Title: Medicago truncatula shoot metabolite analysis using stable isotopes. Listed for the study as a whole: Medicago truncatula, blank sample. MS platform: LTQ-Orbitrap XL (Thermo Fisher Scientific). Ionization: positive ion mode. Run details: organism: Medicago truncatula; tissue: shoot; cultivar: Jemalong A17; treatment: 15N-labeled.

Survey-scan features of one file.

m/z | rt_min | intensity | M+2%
857.418 | 25.41 | 3.4e5 | -
727.294 | 25.41 | 3.1e5 | -
1289.542 | 25.41 | 2.9e5 | -
503.249 | 25.41 | 2.2e5 | -
543.242 | 25.41 | 1.7e5 | -
709.283 | 25.41 | 1.4e5 | -
975.517 | 25.45 | 2.7e5 | -
180.031 | 25.45 | 1.2e5 | -
168.523 | 25.45 | 1.1e5 | -
479.189 | 25.49 | 6.9e5 | -
439.197 | 25.49 | 4.9e5 | -
474.234 | 25.49 | 4.9e5 | -
267.100 | 25.49 | 2.7e5 | -
248.081 | 25.49 | 2.7e5 | -
266.103 | 25.49 | 1.9e5 | -
1149.534 | 25.49 | 1.8e5 | -
191.143 | 25.49 | 1.6e5 | -
389.181 | 25.49 | 1.2e5 | -
1270.608 | 25.53 | 6.3e5 | 27
735.256 | 25.53 | 3.1e5 | -
139.287 | 25.53 | 2.3e5 | -
1275.564 | 25.53 | 2.3e5 | -
139.399 | 25.53 | 1.3e5 | -
658.766 | 25.53 | 1.2e5 | -
638.252 | 25.57 | 5.9e5 | -
973.465 | 25.57 | 5.6e5 | -
841.423 | 25.57 | 3.2e5 | -
481.205 | 25.57 | 2.3e5 | -
1259.532 | 25.57 | 1.9e5 | 26
1254.083 | 25.57 | 1.5e5 | -
695.365 | 25.60 | 3.6e5 | 11
523.348 | 25.60 | 1.4e5 | -
677.354 | 25.60 | 1.4e5 | -
587.236 | 25.64 | 7.4e5 | -
485.260 | 25.64 | 6.6e5 | -
1003.476 | 25.64 | 5.8e5 | 17
857.418 | 25.64 | 3.9e5 | -
507.242 | 25.64 | 3.8e5 | -
989.461 | 25.64 | 3.5e5 | -
1157.500 | 25.64 | 3.3e5 | -
